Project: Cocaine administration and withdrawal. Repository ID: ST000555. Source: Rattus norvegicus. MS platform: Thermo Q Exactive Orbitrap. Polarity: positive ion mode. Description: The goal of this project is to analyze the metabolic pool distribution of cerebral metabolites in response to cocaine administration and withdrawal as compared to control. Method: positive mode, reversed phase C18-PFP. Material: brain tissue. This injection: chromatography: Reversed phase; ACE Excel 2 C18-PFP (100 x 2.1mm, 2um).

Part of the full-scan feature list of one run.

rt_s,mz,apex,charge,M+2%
194,940.9,3.7e4,-,-
194,923.6,3.4e4,-,-
194,250.2,3.4e4,-,-
194,898.0,1.3e5,-,-
194,315.2,7.2e4,-,-
194,222.4,6.2e4,-,-
194,704.3,4.0e4,-,-
194,904.4,3.1e4,-,-
195,599.3,1.4e5,-,-
195,714.4,9.2e4,1,-
195,105.1,3.3e4,-,-
195,316.2,3.2e4,-,-
195,607.1,3.1e4,-,-
195,550.3,3.8e4,-,-
195,941.9,3.2e4,-,-
195,650.8,3.1e4,-,-
195,994.5,1.3e5,1,-
195,892.5,8.9e4,-,-
195,194.1,8.8e4,-,-
195,718.4,8.5e4,-,-
195,746.2,6.0e4,-,-
195,177.0,5.0e4,-,-
196,184.1,1.1e5,-,-
196,860.5,6.9e4,-,-
196,187.0,5.8e4,-,-
196,299.2,5.6e4,-,-
196,759.2,4.5e4,-,-
196,749.6,3.7e4,1,-
196,248.1,7.5e4,-,-
196,861.2,6.4e4,-,-
196,602.3,4.7e4,-,-
196,840.6,4.7e4,-,-
196,688.8,4.5e4,-,-
196,300.3,4.0e4,-,-
196,754.0,3.8e4,-,-
196,213.2,3.7e4,-,-
196,247.2,3.5e4,-,-
197,902.7,1.4e5,1,-
197,291.3,4.5e4,-,-
197,275.2,4.0e4,-,-
197,89.2,3.7e4,-,-
197,295.3,3.1e4,-,-
197,901.2,5.7e4,-,-
197,731.2,5.7e4,-,-
197,742.8,3.3e4,-,-
197,547.3,3.2e4,-,-
198,303.3,6.4e4,-,-
198,767.9,5.0e4,-,-
198,731.4,4.4e4,-,-
198,900.7,3.8e4,-,-
198,762.9,3.7e4,-,-
198,871.5,3.4e4,-,-
198,262.1,9.8e4,-,-
198,743.9,7.7e4,1,-
198,218.2,7.5e4,-,-
198,880.0,4.4e4,-,-
198,117.2,4.0e4,-,-
198,880.8,4.1e4,-,-
199,141.2,4.4e4,-,-
199,462.2,4.1e4,-,-
199,393.3,3.3e4,-,-
199,463.4,3.2e4,-,-
199,173.1,5.7e4,-,-
199,278.1,5.3e4,-,-
199,917.9,5.2e4,-,-
199,769.0,4.9e4,-,-
199,914.3,4.6e4,-,-
199,296.1,3.3e4,-,-
200,214.0,6.9e4,-,-
200,753.5,6.6e4,-,-
200,280.2,5.7e4,-,-
200,753.0,1.2e5,-,-
200,913.7,4.8e4,-,-
200,856.7,3.1e4,-,-
200,925.1,8.6e4,-,-
200,350.2,4.2e4,-,-
200,818.7,3.1e4,-,-
201,197.0,1.1e5,-,-
201,162.0,5.4e4,-,-
201,594.3,4.9e4,1,-
201,317.3,4.5e4,-,-
201,818.2,3.8e4,-,-
201,707.3,5.2e4,-,-
201,343.3,4.4e4,1,-
201,175.1,4.0e4,-,-
202,838.8,7.8e4,1,-
202,378.1,3.6e4,-,-
202,718.3,3.4e4,-,-
202,376.3,3.3e4,-,-
202,948.4,1.1e5,1,-
202,841.0,4.6e4,-,-
202,474.8,4.0e4,-,-
202,897.7,3.3e4,-,-
202,794.1,3.0e4,-,-
202,839.3,1.2e5,1,-
202,895.9,1.1e5,-,-
202,645.1,7.5e4,-,-
203,760.0,1.1e5,-,-
203,184.1,1.1e5,-,-
203,244.1,5.7e4,-,-
203,292.3,4.7e4,-,-
203,874.5,4.6e4,-,-
203,826.3,3.3e4,-,-
204,791.2,8.8e4,-,-
204,936.3,4.0e4,-,-
204,355.2,6.0e4,-,-
204,899.1,3.9e4,-,-
204,269.2,3.0e4,-,-
204,220.2,1.1e5,-,-
204,221.0,9.8e4,-,-
204,377.2,7.1e4,-,-
204,277.2,6.7e4,-,-
204,372.2,5.4e4,1,-
204,644.2,3.8e4,-,-
205,982.9,9.2e4,-,-
205,881.7,3.4e4,-,-
205,898.1,3.2e4,-,-
205,469.1,1.2e5,-,-
205,942.3,3.5e4,-,-
205,999.4,3.2e4,-,-
206,208.2,7.2e4,-,-
206,258.1,4.1e4,-,-
206,213.1,3.8e4,-,-
206,953.0,3.3e4,-,-
206,328.3,3.1e4,-,-
206,962.0,3.2e4,-,-
207,746.6,3.0e4,1,-
207,652.3,1.4e5,1,-
207,870.3,8.6e4,-,-
207,335.9,6.6e4,-,-
207,725.5,5.4e4,-,-
207,326.6,5.1e4,-,-
207,327.2,4.0e4,-,-
207,944.3,3.5e4,-,-
207,130.3,1.4e5,-,-
207,337.6,5.1e4,-,-
207,903.5,4.9e4,-,-
207,748.8,4.7e4,-,-
207,883.6,3.2e4,-,-
207,686.7,3.1e4,-,-
208,449.8,1.1e5,1,-
208,310.0,9.6e4,-,-
208,605.8,8.2e4,-,-
208,95.6,7.9e4,-,-
208,313.0,7.7e4,-,-
208,424.2,6.3e4,-,-
208,744.6,5.1e4,-,-
208,311.0,4.5e4,-,-
208,581.1,4.2e4,-,-
208,758.8,3.5e4,-,-
208,611.1,3.5e4,-,-
208,759.9,3.2e4,-,-
208,438.0,3.1e4,-,-
208,448.9,1.4e5,-,-
208,597.9,1.4e5,1,-
208,657.5,1.4e5,1,20
208,767.5,1.2e5,-,-
208,311.9,1.1e5,-,-
208,448.1,9.6e4,-,-
208,271.1,8.5e4,-,-
208,447.0,8.5e4,-,-
208,604.8,8.5e4,-,-
208,607.1,8.2e4,-,-
208,423.3,7.7e4,-,-
208,579.1,7.5e4,-,-
208,415.2,6.9e4,-,-
208,425.2,6.7e4,-,-
208,580.0,6.5e4,-,-
208,881.2,6.3e4,-,-
208,746.3,6.2e4,1,-
208,726.6,6.1e4,1,-
208,566.2,5.9e4,-,-
208,309.4,5.7e4,-,-
208,426.2,4.9e4,-,-
208,417.2,4.4e4,-,-
208,316.1,4.4e4,-,-
208,256.1,4.4e4,-,-
208,241.1,4.4e4,-,-
208,314.2,4.4e4,-,-
208,824.6,4.2e4,-,-
208,736.2,4.1e4,-,-
208,297.0,4.1e4,-,-
208,330.1,4.0e4,-,-
208,427.3,3.9e4,-,-
208,733.6,3.9e4,-,-
208,296.0,3.8e4,-,-
208,468.2,3.7e4,-,-
208,896.7,3.1e4,-,-
208,859.9,3.0e4,-,-
208,136.2,1.4e5,-,-
208,134.2,1.4e5,-,-
208,632.6,1.3e5,-,-
208,602.9,9.6e4,-,-
208,315.0,8.0e4,-,-
208,103.2,8.0e4,-,-
208,359.2,7.9e4,-,-
208,607.7,7.5e4,1,-
208,331.0,6.4e4,-,-
208,436.9,6.2e4,-,-
208,857.2,5.3e4,-,-
208,771.5,4.9e4,-,-
208,683.6,4.3e4,-,-
208,609.9,3.9e4,-,-
208,89.3,3.8e4,-,-
208,564.2,3.7e4,1,-
208,749.8,3.6e4,-,-
208,635.1,3.5e4,-,-
208,828.1,3.4e4,-,-
208,332.1,3.3e4,-,-
208,602.0,3.3e4,-,-
208,622.3,3.3e4,-,-
208,956.5,3.0e4,-,-
209,884.5,1.4e5,1,-
209,255.1,1.3e5,-,-
209,446.0,1.1e5,-,-
209,882.4,8.1e4,-,-
209,896.1,6.6e4,-,-
209,776.7,5.4e4,1,-
209,735.6,5.3e4,-,-
209,924.6,4.8e4,-,-
209,852.3,4.6e4,-,-
209,864.5,4.2e4,-,-
209,930.4,4.0e4,-,-
209,444.1,3.7e4,-,-
209,394.3,3.5e4,-,-
209,269.1,3.5e4,-,-
209,669.8,3.2e4,-,-
209,833.4,3.0e4,-,-
209,250.2,1.1e5,-,-
209,593.2,9.9e4,-,-
209,179.3,9.8e4,-,-
209,202.1,9.0e4,-,-
209,784.9,7.9e4,1,-
209,215.2,6.3e4,-,-
209,297.9,6.1e4,-,-
209,829.9,5.6e4,-,-
209,709.2,5.5e4,-,-
209,329.5,4.8e4,-,-
209,841.1,3.8e4,-,-
209,375.4,3.5e4,-,-
209,770.6,3.5e4,-,-
209,901.9,3.1e4,-,-
209,984.6,3.0e4,-,-
210,882.8,7.8e4,-,-
210,117.2,4.8e4,-,-
210,882.1,4.5e4,-,-
210,289.1,4.3e4,-,-
210,951.2,3.7e4,-,-
210,319.3,3.1e4,-,-
210,96.1,1.3e5,-,-
210,691.2,1.1e5,-,-
210,588.6,8.0e4,1,-
210,260.2,5.8e4,-,-
210,928.0,3.6e4,1,-
211,690.9,6.8e4,-,-
211,214.0,6.0e4,-,-
211,188.1,4.6e4,-,-
211,816.8,3.6e4,-,-
211,899.1,3.2e4,-,-
212,696.4,1.3e5,-,-
212,348.8,9.7e4,-,-
212,217.2,8.2e4,-,-
212,340.4,4.0e4,-,-
212,980.0,3.4e4,-,-
212,858.9,3.3e4,-,-
212,144.3,3.8e4,-,-
212,895.7,3.8e4,-,-
212,218.0,8.5e4,-,-
212,162.0,6.5e4,-,-
212,210.0,3.4e4,-,-
212,776.0,3.0e4,-,-
213,390.3,9.7e4,1,15
213,776.5,5.5e4,-,-
213,416.3,5.3e4,-,-
213,399.3,5.3e4,1,-
213,209.0,4.4e4,-,-
213,261.2,3.5e4,-,-
213,916.7,8.7e4,-,-
213,287.1,3.7e4,-,-
213,206.2,3.5e4,-,-
213,971.6,3.1e4,-,-
213,207.1,3.0e4,-,-
214,824.5,6.6e4,1,-
214,970.1,5.5e4,1,-
214,378.2,3.4e4,-,-
214,714.3,4.5e4,1,-
214,306.2,9.8e4,1,17
214,304.2,7.2e4,-,-
214,224.1,4.9e4,-,-
214,372.3,4.4e4,-,-
214,668.8,4.2e4,-,-
214,346.2,4.1e4,-,-
214,344.2,3.9e4,-,-
214,496.1,3.2e4,-,-
215,343.2,8.9e4,-,-
215,854.2,3.9e4,-,-
216,370.7,9.5e4,-,-
216,740.4,5.5e4,-,-
216,362.3,3.5e4,-,-
216,290.1,3.1e4,-,-
216,853.2,1.4e5,-,-
216,379.9,9.3e4,-,-
216,438.4,4.6e4,-,-
216,893.3,3.9e4,-,-
216,828.8,1.4e5,1,-
216,905.6,1.3e5,1,-
216,852.9,1.1e5,-,-
216,897.1,1.1e5,-,-
216,824.0,9.1e4,-,-
216,688.5,6.0e4,-,-
216,377.3,5.4e4,-,-
216,932.9,5.4e4,1,-
216,916.6,4.2e4,-,-
216,924.2,4.0e4,1,-
216,868.7,3.7e4,-,-
216,904.5,3.2e4,-,-
217,745.7,5.2e4,-,-
217,891.6,4.6e4,1,-
217,920.4,4.6e4,-,-
217,898.9,4.1e4,-,-
217,690.9,3.9e4,-,-
217,922.2,3.6e4,1,-
217,920.8,1.0e5,-,-
217,813.5,8.7e4,-,-
217,891.2,4.9e4,-,-
217,844.0,4.8e4,1,-
217,812.6,3.7e4,-,-
218,518.5,4.6e4,1,-
218,861.3,3.9e4,-,-
219,394.3,4.8e4,-,-
219,689.4,3.8e4,-,-
219,790.3,4.6e4,-,-
219,805.8,3.4e4,1,-
219,352.3,9.5e4,1,-
219,392.9,8.7e4,-,-
219,704.1,4.9e4,-,-
219,384.3,3.6e4,-,-
219,736.2,3.2e4,1,-
220,834.7,8.9e4,1,-
220,938.6,5.9e4,1,-
220,460.4,5.8e4,1,-
220,730.6,5.3e4,1,-
220,935.8,3.0e4,-,-
220,797.4,3.6e4,-,-
220,738.2,3.1e4,-,-
221,540.4,5.2e4,1,-
221,121.2,3.7e4,-,-
221,382.1,3.7e4,-,-
221,220.1,8.1e4,-,-
221,721.6,4.4e4,-,-
221,907.6,3.3e4,-,-
221,836.6,3.5e4,-,-
222,319.2,3.2e4,-,-
222,909.8,3.2e4,-,-
222,168.0,1.5e5,-,-
222,172.1,1.4e5,-,-
222,416.0,1.0e5,1,-
222,395.1,9.5e4,-,-
222,431.0,8.0e4,1,-
222,400.0,6.3e4,-,-
222,396.0,6.0e4,1,28
222,475.7,5.5e4,-,-
222,89.3,5.2e4,-,-
222,409.0,4.9e4,-,-
222,787.3,4.7e4,-,-
222,321.2,4.6e4,-,-
222,408.1,4.0e4,-,-
222,410.1,3.9e4,-,-
222,373.1,3.7e4,-,-
222,310.8,3.7e4,-,-
222,364.2,3.4e4,-,-
222,341.2,3.2e4,-,-
222,322.1,3.2e4,-,-
222,328.2,3.0e4,-,-
223,183.1,1.1e5,-,-
223,359.1,1.0e5,-,-
223,430.0,8.9e4,-,-
223,415.5,8.4e4,-,-
223,363.2,7.3e4,-,-
223,394.3,6.3e4,-,-
223,407.1,5.8e4,-,-
223,416.5,5.4e4,1,-
223,429.5,5.2e4,-,-
223,406.3,4.8e4,-,-
223,399.1,4.0e4,-,-
223,290.0,3.9e4,-,-
223,482.4,3.5e4,-,-
223,555.5,3.1e4,-,-
223,414.7,9.7e4,-,-
223,360.2,7.7e4,-,-
223,828.4,6.5e4,-,-
223,312.1,4.8e4,-,-
223,362.3,4.2e4,-,-
223,346.2,3.9e4,-,-
223,323.2,3.1e4,-,-
223,361.2,9.4e4,-,-
223,376.1,9.2e4,-,-
223,379.1,8.4e4,-,-
223,562.3,6.0e4,-,-
223,345.2,4.5e4,-,-
